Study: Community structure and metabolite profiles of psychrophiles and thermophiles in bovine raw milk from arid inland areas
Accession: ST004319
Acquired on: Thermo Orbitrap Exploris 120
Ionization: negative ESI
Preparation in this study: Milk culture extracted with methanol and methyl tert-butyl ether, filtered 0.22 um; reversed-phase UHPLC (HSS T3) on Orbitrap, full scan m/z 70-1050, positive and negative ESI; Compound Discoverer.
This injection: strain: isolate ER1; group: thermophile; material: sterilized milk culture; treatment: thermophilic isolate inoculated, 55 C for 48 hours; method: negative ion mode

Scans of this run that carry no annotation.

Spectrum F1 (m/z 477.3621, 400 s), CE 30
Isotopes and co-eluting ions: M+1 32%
- 53.0384 | 2
- 53.0413 | 4
- 87.9184 | 1
- 96.9604 | 10
- 100.8785 | 1
- 104.9856 | 2
- 113.9749 | 2
- 121.0036 | 1
- 161.1059 | 2
- 477.3679 | 100

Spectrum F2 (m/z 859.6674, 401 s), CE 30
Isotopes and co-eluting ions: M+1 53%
- 168.0434 | 43
- 255.2332 | 5
- 283.2646 | 11
- 307.2646 | 21
- 308.2681 | 12
- 309.2798 | 6
- 797.6579 | 5
- 798.6589 | 78
- 799.6657 | 100
- 800.6738 | 13

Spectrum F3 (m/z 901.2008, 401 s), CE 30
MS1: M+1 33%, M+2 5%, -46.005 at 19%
- 116.9288 | 49
- 515.0867 | 56
- 535.0956 | 76
- 555.1018 | 79
- 575.1076 | 100
- 595.1136 | 94
- 615.1230 | 79
- 635.1257 | 55
- 655.1353 | 63
- 675.1393 | 72

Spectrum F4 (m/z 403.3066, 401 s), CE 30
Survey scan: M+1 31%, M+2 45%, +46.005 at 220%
- 155.0749 | 31
- 271.0338 | 100

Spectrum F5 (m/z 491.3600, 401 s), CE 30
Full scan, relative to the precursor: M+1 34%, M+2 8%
- 433.2638 | 100
- 434.2658 | 13

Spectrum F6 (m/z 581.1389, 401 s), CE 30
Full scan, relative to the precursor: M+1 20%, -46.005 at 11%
- 64.0021 | 39
- 159.0383 | 46
- 453.9460 | 53
- 535.1389 | 100

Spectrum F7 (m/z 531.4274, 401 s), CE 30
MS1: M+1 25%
- 59.0300 | 43
- 89.8904 | 49
- 244.8300 | 100
- 259.8189 | 87
- 392.9145 | 50

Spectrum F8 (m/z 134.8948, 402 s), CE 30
- 134.8683 | 3
- 134.8949 | 100
- 134.9158 | 1
- 134.9221 | 1
- 134.9394 | 1

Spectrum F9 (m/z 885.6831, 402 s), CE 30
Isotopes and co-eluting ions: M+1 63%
- 281.2488 | 24
- 283.2644 | 35
- 476.2239 | 55
- 487.2518 | 35
- 491.2446 | 34
- 515.2117 | 23
- 535.2368 | 48
- 825.5300 | 100
- 826.5389 | 95
- 853.5249 | 35

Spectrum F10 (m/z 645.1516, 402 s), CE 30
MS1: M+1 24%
- 359.0713 | 5
- 379.0763 | 6
- 399.0813 | 15
- 419.0891 | 8
- 479.1102 | 7
- 511.1688 | 15
- 512.1704 | 41
- 513.1669 | 26
- 598.5593 | 7
- 627.5217 | 100

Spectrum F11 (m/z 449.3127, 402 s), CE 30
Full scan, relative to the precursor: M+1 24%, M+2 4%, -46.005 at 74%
- 78.6363 | 53
- 125.1867 | 46
- 125.3934 | 48
- 271.0323 | 100
- 317.9885 | 48

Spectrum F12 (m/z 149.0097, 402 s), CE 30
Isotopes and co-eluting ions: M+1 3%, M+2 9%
- 41.9985 | 3
- 106.0050 | 2
- 121.9986 | 1
- 149.0099 | 100

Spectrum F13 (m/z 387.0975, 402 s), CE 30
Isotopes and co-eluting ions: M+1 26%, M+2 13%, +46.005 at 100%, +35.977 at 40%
- 59.2002 | 88
- 77.6039 | 100
- 84.2468 | 92
- 95.3758 | 92
- 134.9621 | 86
- 172.4219 | 84
- 186.5625 | 96
- 257.9049 | 92

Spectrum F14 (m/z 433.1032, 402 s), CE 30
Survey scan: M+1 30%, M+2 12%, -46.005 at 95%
- 91.0225 | 83
- 162.9159 | 49
- 163.9171 | 38
- 165.0417 | 39
- 177.9024 | 35
- 178.9108 | 100
- 179.9113 | 69
- 414.1861 | 99
- 415.1837 | 41
- 416.9808 | 47

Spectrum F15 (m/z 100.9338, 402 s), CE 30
- 41.9819 | 2
- 47.9881 | 1
- 59.0138 | 1
- 73.0296 | 3
- 100.9338 | 100

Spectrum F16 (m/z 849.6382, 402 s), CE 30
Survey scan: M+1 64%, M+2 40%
- 116.9286 | 30
- 168.0436 | 56
- 241.0128 | 17
- 281.2493 | 15
- 283.2658 | 15
- 307.2639 | 29
- 797.6547 | 100
- 798.6602 | 90
- 799.6680 | 79
- 800.6801 | 12

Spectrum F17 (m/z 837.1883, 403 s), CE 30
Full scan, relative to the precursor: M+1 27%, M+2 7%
- 241.0123 | 73
- 269.2483 | 97
- 283.2644 | 79
- 491.0892 | 83
- 511.0966 | 95
- 531.1028 | 100
- 551.1069 | 89
- 571.1141 | 74
- 611.1287 | 79
- 631.1338 | 84

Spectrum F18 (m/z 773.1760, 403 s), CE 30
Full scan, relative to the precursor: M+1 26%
- 89.0245 | 5
- 116.9287 | 6
- 152.9956 | 5
- 281.2489 | 100
- 282.2517 | 6
- 283.2640 | 7
- 508.2804 | 6
- 509.2866 | 5
- 546.4888 | 6
- 640.9991 | 5

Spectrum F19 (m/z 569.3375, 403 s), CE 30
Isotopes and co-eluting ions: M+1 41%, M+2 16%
- 391.2344 | 100
- 392.2367 | 12
- 505.3206 | 3
- 523.3318 | 4

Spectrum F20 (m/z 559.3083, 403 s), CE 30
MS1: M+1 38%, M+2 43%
- 175.0409 | 24
- 318.2056 | 23
- 391.2351 | 100
- 443.4350 | 22
- 473.6879 | 22
- 507.8099 | 24

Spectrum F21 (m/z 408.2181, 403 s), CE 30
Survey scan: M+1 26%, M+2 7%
- 82.9540 | 3
- 272.0934 | 17
- 273.0781 | 9
- 284.1414 | 3
- 311.1525 | 9
- 312.1367 | 4
- 339.1489 | 10
- 391.1705 | 3
- 391.2346 | 70
- 408.2192 | 100

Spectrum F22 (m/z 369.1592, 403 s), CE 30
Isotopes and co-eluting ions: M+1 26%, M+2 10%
- 137.0183 | 14
- 168.9894 | 59
- 209.0667 | 23
- 219.8392 | 12
- 323.1534 | 38
- 323.3335 | 100

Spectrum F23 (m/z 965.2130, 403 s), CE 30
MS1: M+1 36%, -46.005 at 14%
- 519.0848 | 46
- 559.0964 | 72
- 579.1025 | 76
- 599.1104 | 99
- 619.1146 | 93
- 639.1176 | 100
- 659.1210 | 88
- 679.1323 | 77
- 699.1386 | 49
- 719.1497 | 51

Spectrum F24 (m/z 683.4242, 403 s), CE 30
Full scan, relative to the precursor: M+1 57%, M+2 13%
- 255.2341 | 5
- 267.2344 | 4
- 337.3476 | 7
- 383.3529 | 14
- 384.3574 | 4
- 426.3958 | 10
- 427.3993 | 4
- 438.3955 | 7
- 505.3211 | 100
- 506.3224 | 16

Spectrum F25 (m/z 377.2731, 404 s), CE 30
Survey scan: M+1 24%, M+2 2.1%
- 123.4262 | 77
- 128.4349 | 76
- 149.6144 | 74
- 150.0702 | 78
- 191.3747 | 79
- 203.6409 | 100

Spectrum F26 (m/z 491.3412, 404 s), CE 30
- 433.2638 | 100
- 434.2653 | 14

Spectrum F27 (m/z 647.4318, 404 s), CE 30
- 152.9957 | 9
- 255.2332 | 28
- 346.9201 | 12
- 388.9676 | 21
- 469.2123 | 13
- 529.3935 | 13
- 583.3022 | 8
- 604.4288 | 19
- 628.5221 | 8
- 647.4305 | 100

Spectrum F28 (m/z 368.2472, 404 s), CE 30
- 74.3288 | 90
- 98.6381 | 94
- 114.5282 | 95
- 204.4977 | 97
- 275.5837 | 100
- 332.9272 | 99

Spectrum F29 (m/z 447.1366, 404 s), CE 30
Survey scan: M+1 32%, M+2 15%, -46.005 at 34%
- 203.0371 | 4
- 225.0082 | 6
- 269.0343 | 100
- 270.0353 | 7

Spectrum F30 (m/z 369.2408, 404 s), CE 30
- 164.1190 | 20
- 168.9897 | 42
- 247.1932 | 26
- 323.1554 | 67
- 323.3300 | 100

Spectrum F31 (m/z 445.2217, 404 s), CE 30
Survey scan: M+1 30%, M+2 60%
- 50.8814 | 69
- 59.0503 | 74
- 87.7184 | 77
- 105.5544 | 76
- 106.2954 | 72
- 133.3083 | 73
- 155.5215 | 86
- 260.6406 | 87
- 409.2443 | 100

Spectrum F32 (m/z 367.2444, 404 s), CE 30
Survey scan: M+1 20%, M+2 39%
- 76.9996 | 40
- 187.8233 | 48
- 231.0677 | 71
- 298.1221 | 100

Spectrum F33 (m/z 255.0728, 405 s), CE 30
- 95.7683 | 99
- 104.0430 | 100

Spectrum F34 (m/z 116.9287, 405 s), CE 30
- 99.9260 | 2
- 116.9288 | 100

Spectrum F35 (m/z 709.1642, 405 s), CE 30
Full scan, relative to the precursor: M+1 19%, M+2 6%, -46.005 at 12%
- 241.2188 | 90
- 242.2211 | 62
- 375.2924 | 72
- 376.2951 | 65
- 388.9677 | 73
- 443.0891 | 47
- 523.1152 | 36
- 541.2527 | 100
- 583.2996 | 80
- 651.3474 | 60

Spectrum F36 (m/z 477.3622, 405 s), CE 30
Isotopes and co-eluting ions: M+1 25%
- 53.0412 | 3
- 85.8665 | 2
- 96.9606 | 5
- 194.2362 | 3
- 241.9940 | 2
- 298.1194 | 3
- 353.6763 | 3
- 389.3605 | 2
- 429.8337 | 2
- 477.3655 | 100

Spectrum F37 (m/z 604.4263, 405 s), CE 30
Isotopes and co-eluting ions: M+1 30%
- 63.9701 | 2
- 96.9599 | 3
- 116.9292 | 2
- 145.0293 | 2
- 150.0390 | 2
- 265.9778 | 2
- 267.3256 | 2
- 335.1826 | 2
- 486.9375 | 2
- 604.4257 | 100

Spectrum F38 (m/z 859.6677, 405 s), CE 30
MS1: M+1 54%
- 168.0434 | 46
- 255.2335 | 6
- 283.2640 | 10
- 307.2646 | 23
- 308.2681 | 12
- 309.2795 | 8
- 797.6610 | 5
- 798.6589 | 80
- 799.6661 | 100
- 800.6693 | 12

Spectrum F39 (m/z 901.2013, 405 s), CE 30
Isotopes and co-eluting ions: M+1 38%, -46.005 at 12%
- 116.9286 | 100
- 515.0887 | 47
- 535.0961 | 46
- 555.1024 | 57
- 575.1092 | 55
- 595.1163 | 65
- 615.1170 | 43
- 655.1396 | 40
- 675.1407 | 44
- 750.4568 | 60

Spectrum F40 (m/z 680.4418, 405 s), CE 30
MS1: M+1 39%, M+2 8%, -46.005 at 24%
- 241.2174 | 3
- 242.2216 | 1
- 255.2345 | 2
- 337.3486 | 2
- 367.2972 | 1
- 382.3708 | 1
- 383.3514 | 3
- 426.3982 | 2
- 438.3968 | 2
- 680.4425 | 100

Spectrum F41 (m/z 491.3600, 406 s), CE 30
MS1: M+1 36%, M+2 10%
- 96.9602 | 2
- 433.2637 | 100
- 434.2663 | 13

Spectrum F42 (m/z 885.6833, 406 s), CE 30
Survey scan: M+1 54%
- 283.2642 | 29
- 303.2320 | 25
- 476.2220 | 46
- 487.2515 | 27
- 491.2451 | 36
- 535.2357 | 49
- 547.2387 | 20
- 825.5295 | 100
- 826.5402 | 87
- 853.5309 | 32

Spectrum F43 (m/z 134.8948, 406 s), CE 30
- 134.0475 | 1
- 134.8678 | 4
- 134.8949 | 100
- 134.9213 | 1
- 134.9394 | 1

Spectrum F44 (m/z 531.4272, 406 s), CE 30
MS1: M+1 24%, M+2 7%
- 174.0203 | 35
- 199.1718 | 49
- 211.9412 | 35
- 235.2502 | 31
- 244.8322 | 100
- 259.8178 | 49
- 260.8246 | 34
- 327.0066 | 36
- 513.1676 | 90

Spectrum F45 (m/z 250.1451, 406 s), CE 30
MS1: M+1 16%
- 250.0548 | 1
- 250.0774 | 1
- 250.0905 | 1
- 250.1451 | 100
- 250.1995 | 1
- 250.2137 | 1

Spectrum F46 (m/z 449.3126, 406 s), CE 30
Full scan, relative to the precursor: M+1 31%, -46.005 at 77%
- 68.0013 | 38
- 116.0720 | 40
- 159.0854 | 41
- 247.8733 | 32
- 262.8219 | 35
- 271.0338 | 100

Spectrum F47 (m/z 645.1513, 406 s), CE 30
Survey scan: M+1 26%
- 78.9591 | 3
- 96.9603 | 6
- 116.9287 | 4
- 195.8369 | 3
- 255.2330 | 6
- 399.0844 | 5
- 511.1668 | 13
- 512.1694 | 35
- 513.1677 | 20
- 627.5214 | 100

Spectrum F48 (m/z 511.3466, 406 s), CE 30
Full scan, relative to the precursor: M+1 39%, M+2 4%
- 56.9288 | 1
- 96.9602 | 2
- 511.3467 | 100

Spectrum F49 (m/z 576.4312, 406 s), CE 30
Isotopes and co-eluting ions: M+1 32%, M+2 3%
- 64.0492 | 4
- 96.9602 | 8
- 253.2175 | 2
- 444.0874 | 1
- 531.4023 | 1
- 576.4304 | 100

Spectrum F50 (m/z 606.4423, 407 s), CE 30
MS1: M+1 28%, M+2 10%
- 87.9432 | 1
- 90.0760 | 1
- 213.2598 | 1
- 257.2123 | 2
- 408.7935 | 1
- 450.4540 | 1
- 531.4081 | 3
- 559.3790 | 1
- 606.4413 | 100

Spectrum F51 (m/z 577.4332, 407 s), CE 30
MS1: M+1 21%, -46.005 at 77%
- 64.0492 | 4
- 96.9602 | 16
- 253.2175 | 10
- 254.2229 | 1
- 255.2310 | 1
- 283.2629 | 1
- 445.0897 | 1
- 531.4054 | 1
- 532.4133 | 1
- 577.4340 | 100

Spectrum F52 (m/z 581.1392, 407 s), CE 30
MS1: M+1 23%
- 281.2500 | 49
- 283.2657 | 37
- 535.1384 | 100
- 539.7392 | 39

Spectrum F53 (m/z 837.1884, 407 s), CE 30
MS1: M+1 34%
- 116.9285 | 58
- 152.9955 | 49
- 241.0118 | 56
- 255.2336 | 33
- 269.2491 | 100
- 281.2477 | 27
- 283.2634 | 49
- 405.2413 | 27
- 551.1096 | 32
- 786.6618 | 29

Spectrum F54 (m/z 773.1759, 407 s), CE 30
- 116.9288 | 5
- 152.9957 | 5
- 196.8950 | 3
- 281.2489 | 100
- 282.2525 | 3
- 283.2644 | 5
- 309.2798 | 4
- 509.2881 | 3
- 546.4915 | 3
- 640.9972 | 5

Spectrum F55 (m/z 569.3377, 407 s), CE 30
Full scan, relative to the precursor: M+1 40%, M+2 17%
- 391.2344 | 100
- 392.2366 | 12
- 505.3220 | 3
- 523.3318 | 5

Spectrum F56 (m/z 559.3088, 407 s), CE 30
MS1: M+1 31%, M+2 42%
- 175.0403 | 48
- 225.1854 | 19
- 227.2024 | 21
- 391.2365 | 100
- 493.1817 | 22
- 534.9692 | 19

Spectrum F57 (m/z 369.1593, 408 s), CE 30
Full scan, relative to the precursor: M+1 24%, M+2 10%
- 168.9894 | 34
- 255.7654 | 15
- 323.1549 | 36
- 323.3321 | 100

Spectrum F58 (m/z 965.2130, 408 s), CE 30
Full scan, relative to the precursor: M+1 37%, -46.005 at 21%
- 116.9288 | 89
- 279.2334 | 77
- 559.0973 | 85
- 579.1074 | 65
- 599.1134 | 77
- 619.1157 | 100
- 639.1216 | 99
- 659.1334 | 79
- 719.1496 | 79
- 739.1547 | 65

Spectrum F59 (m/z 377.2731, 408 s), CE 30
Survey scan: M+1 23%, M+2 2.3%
- 66.2742 | 83
- 68.7753 | 90
- 69.6165 | 84
- 94.5380 | 84
- 109.1377 | 79
- 112.2320 | 82
- 121.6417 | 88
- 175.0056 | 88
- 305.1837 | 100

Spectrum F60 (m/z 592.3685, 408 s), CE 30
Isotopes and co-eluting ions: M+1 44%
- 152.9964 | 23
- 237.0958 | 19
- 264.0842 | 28
- 279.2339 | 14
- 332.0970 | 20
- 394.2200 | 56
- 395.2254 | 100
- 461.0108 | 21
- 462.2325 | 47
- 551.3431 | 47

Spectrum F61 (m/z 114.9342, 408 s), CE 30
- 97.9316 | 2
- 103.9947 | 1
- 114.9343 | 100

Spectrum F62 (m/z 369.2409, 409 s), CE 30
- 116.9700 | 15
- 158.1242 | 15
- 168.9895 | 34
- 290.8239 | 17
- 323.1540 | 21
- 323.3328 | 100
- 323.3734 | 15

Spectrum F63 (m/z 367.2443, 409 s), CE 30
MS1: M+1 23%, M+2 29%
- 66.9687 | 31
- 113.0059 | 31
- 158.0406 | 29
- 186.7899 | 31
- 231.0673 | 94
- 270.1261 | 40
- 283.0984 | 55
- 298.1214 | 100
- 323.2915 | 34

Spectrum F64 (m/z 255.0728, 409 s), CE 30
- 54.4532 | 93
- 67.1650 | 100
- 77.3480 | 86
- 112.4599 | 93

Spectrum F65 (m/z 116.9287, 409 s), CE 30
- 99.9260 | 2
- 116.9288 | 100

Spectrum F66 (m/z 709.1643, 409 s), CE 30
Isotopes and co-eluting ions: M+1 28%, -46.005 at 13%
- 152.9961 | 33
- 241.2179 | 100
- 242.2212 | 67
- 255.2335 | 62
- 279.2346 | 34
- 388.9700 | 46
- 454.4261 | 31
- 541.2515 | 61
- 583.3008 | 49
- 651.3433 | 39

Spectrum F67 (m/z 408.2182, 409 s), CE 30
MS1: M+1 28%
- 252.7290 | 3
- 272.0925 | 20
- 273.0771 | 9
- 311.1522 | 10
- 312.1396 | 4
- 339.1473 | 8
- 340.1344 | 5
- 381.2068 | 3
- 391.2350 | 96
- 408.2189 | 100

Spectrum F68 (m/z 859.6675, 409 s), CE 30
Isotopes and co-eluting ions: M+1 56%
- 168.0433 | 45
- 255.2321 | 6
- 283.2648 | 12
- 307.2646 | 22
- 308.2678 | 12
- 309.2799 | 5
- 797.6509 | 5
- 798.6590 | 72
- 799.6661 | 100
- 800.6721 | 10

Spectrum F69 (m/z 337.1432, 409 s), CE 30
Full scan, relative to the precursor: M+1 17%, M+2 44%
- 62.9555 | 93
- 95.1319 | 98
- 234.8106 | 100

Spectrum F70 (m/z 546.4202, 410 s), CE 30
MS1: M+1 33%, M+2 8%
- 96.9603 | 9
- 213.1870 | 1
- 511.1660 | 2
- 546.4204 | 100

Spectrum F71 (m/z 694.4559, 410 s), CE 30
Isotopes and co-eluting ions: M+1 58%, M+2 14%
- 152.9957 | 5
- 227.2017 | 3
- 241.2174 | 20
- 242.2213 | 5
- 255.2339 | 2
- 279.2332 | 6
- 629.5251 | 4
- 647.5353 | 7
- 648.5356 | 3
- 694.4578 | 100

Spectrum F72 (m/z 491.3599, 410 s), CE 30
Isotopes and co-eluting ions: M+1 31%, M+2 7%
- 96.9603 | 11
- 433.2636 | 100
- 434.2652 | 10

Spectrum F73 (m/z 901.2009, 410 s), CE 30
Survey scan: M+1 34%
- 114.9343 | 35
- 116.9284 | 100
- 555.1017 | 29
- 575.1073 | 39
- 595.1137 | 31
- 615.1179 | 26
- 675.1428 | 29
- 749.4514 | 29
- 750.4579 | 57
- 842.5374 | 31

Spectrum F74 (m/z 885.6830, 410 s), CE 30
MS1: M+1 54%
- 241.0126 | 24
- 283.2645 | 32
- 303.2327 | 28
- 476.2220 | 50
- 487.2523 | 33
- 491.2453 | 45
- 535.2352 | 57
- 825.5303 | 100
- 826.5383 | 92
- 853.5243 | 35

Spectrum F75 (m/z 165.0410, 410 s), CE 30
- 44.4472 | 2
- 71.7288 | 2
- 74.9909 | 6
- 78.7494 | 3
- 115.2573 | 3
- 149.0099 | 100
- 165.0409 | 44

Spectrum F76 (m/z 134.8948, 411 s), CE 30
- 134.0473 | 1
- 134.8661 | 6
- 134.8949 | 100
- 134.9161 | 1
- 134.9214 | 1
- 134.9394 | 1

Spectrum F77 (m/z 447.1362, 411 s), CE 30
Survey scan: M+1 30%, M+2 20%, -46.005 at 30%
- 225.0084 | 6
- 269.0338 | 100
- 270.0361 | 5

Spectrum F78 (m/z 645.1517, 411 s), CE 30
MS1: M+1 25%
- 96.9606 | 8
- 110.9858 | 3
- 152.9961 | 3
- 391.2339 | 3
- 479.1119 | 3
- 511.1720 | 11
- 512.1697 | 38
- 513.1679 | 29
- 598.5607 | 4
- 627.5211 | 100

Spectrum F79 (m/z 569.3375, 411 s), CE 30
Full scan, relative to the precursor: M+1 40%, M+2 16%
- 391.2343 | 100
- 392.2365 | 11
- 505.3214 | 3
- 523.3317 | 5

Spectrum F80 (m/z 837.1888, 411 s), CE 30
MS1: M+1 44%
- 116.9290 | 63
- 152.9964 | 49
- 241.0121 | 51
- 255.2341 | 52
- 269.2491 | 100
- 283.2640 | 53
- 405.2418 | 37
- 786.6610 | 25
- 818.3138 | 33
- 819.3197 | 33

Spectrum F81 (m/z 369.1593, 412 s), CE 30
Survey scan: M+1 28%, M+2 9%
- 168.9893 | 55
- 209.0675 | 20
- 267.7363 | 13
- 323.1524 | 32
- 323.3312 | 100

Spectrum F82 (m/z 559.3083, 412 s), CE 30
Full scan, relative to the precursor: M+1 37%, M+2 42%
- 148.1447 | 21
- 175.0413 | 47
- 227.2035 | 26
- 317.8788 | 26
- 391.2354 | 100
- 523.3385 | 27

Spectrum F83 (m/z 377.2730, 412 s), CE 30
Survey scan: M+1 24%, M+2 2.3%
- 56.6838 | 96
- 62.2184 | 90
- 100.1990 | 95
- 115.8518 | 100
- 116.1289 | 91
- 299.0629 | 94

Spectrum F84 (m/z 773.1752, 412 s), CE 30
- 116.9287 | 7
- 152.9957 | 5
- 196.8951 | 2
- 267.2336 | 3
- 281.2488 | 100
- 282.2521 | 4
- 283.2649 | 4
- 309.2803 | 4
- 509.2862 | 2
- 640.9969 | 5

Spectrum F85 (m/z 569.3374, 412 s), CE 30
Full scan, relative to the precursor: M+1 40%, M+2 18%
- 391.2348 | 61
- 392.2366 | 100
- 393.2345 | 76
- 394.2369 | 6
- 506.3242 | 3
- 507.3238 | 5
- 524.3376 | 3
- 525.3348 | 7

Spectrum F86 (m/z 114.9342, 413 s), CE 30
- 97.9312 | 3
- 114.9342 | 100

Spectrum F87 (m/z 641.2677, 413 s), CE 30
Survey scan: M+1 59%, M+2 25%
- 116.9287 | 99
- 117.9290 | 7
- 463.2745 | 100
- 469.2131 | 7
- 470.2149 | 14
- 471.2133 | 12
- 505.3208 | 63
- 506.3257 | 11
- 507.3210 | 8
- 508.3212 | 11

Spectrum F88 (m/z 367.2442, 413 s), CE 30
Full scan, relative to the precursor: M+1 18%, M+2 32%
- 58.9864 | 73
- 149.0975 | 66
- 199.0665 | 70
- 298.1159 | 67
- 349.1714 | 100

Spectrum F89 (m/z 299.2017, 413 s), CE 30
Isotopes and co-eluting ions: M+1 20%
- 274.8278 | 1
- 282.9982 | 1
- 299.2020 | 100

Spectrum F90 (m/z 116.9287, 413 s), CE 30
- 99.9259 | 2
- 116.9287 | 100

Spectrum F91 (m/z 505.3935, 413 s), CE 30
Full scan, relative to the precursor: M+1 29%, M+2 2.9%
- 96.9603 | 6
- 459.3306 | 1
- 459.4229 | 2
- 505.3945 | 100

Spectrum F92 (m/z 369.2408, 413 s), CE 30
- 168.9893 | 41
- 209.0691 | 17
- 260.9643 | 16
- 323.1551 | 26
- 323.3320 | 100

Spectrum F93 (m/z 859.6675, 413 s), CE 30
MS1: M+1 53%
- 116.9294 | 6
- 168.0433 | 44
- 255.2339 | 9
- 283.2643 | 12
- 307.2649 | 24
- 308.2672 | 12
- 309.2784 | 8
- 798.6588 | 77
- 799.6655 | 100
- 800.6743 | 13

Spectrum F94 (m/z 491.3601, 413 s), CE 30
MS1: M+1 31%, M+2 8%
- 54.9277 | 14
- 96.9603 | 100
- 98.9561 | 2
- 435.2637 | 19
- 436.2647 | 11

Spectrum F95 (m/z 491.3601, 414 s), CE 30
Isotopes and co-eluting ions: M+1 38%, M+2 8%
- 54.9276 | 4
- 96.9602 | 100
- 433.2639 | 2
- 434.2659 | 26
- 435.2631 | 27
- 436.2683 | 2

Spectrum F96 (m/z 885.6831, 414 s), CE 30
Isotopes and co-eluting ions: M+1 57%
- 241.0118 | 21
- 283.2643 | 27
- 303.2328 | 27
- 476.2213 | 57
- 487.2524 | 29
- 491.2458 | 38
- 535.2354 | 55
- 825.5309 | 100
- 826.5391 | 90
- 853.5289 | 31

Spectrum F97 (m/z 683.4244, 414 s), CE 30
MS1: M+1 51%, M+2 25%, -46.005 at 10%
- 267.2339 | 5
- 337.3480 | 7
- 382.3713 | 4
- 383.3527 | 16
- 384.3570 | 4
- 426.3955 | 11
- 427.3992 | 4
- 438.3953 | 10
- 505.3211 | 100
- 506.3228 | 13

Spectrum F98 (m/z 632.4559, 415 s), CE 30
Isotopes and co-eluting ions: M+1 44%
- 283.2278 | 2
- 299.2024 | 5
- 300.2030 | 2
- 348.2201 | 1
- 461.0974 | 1
- 462.0982 | 2
- 463.0968 | 1
- 559.3995 | 1
- 586.3057 | 2
- 632.4570 | 100

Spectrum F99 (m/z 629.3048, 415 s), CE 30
- 96.9604 | 6
- 295.2638 | 2
- 297.2428 | 3
- 461.0981 | 42
- 462.1022 | 10
- 575.1824 | 3
- 582.5460 | 3
- 583.2988 | 100
- 583.4201 | 2
- 584.2993 | 19

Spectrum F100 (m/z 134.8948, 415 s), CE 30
- 134.0477 | 1
- 134.8672 | 7
- 134.8949 | 100
- 134.9160 | 1
- 134.9216 | 1
- 134.9392 | 1
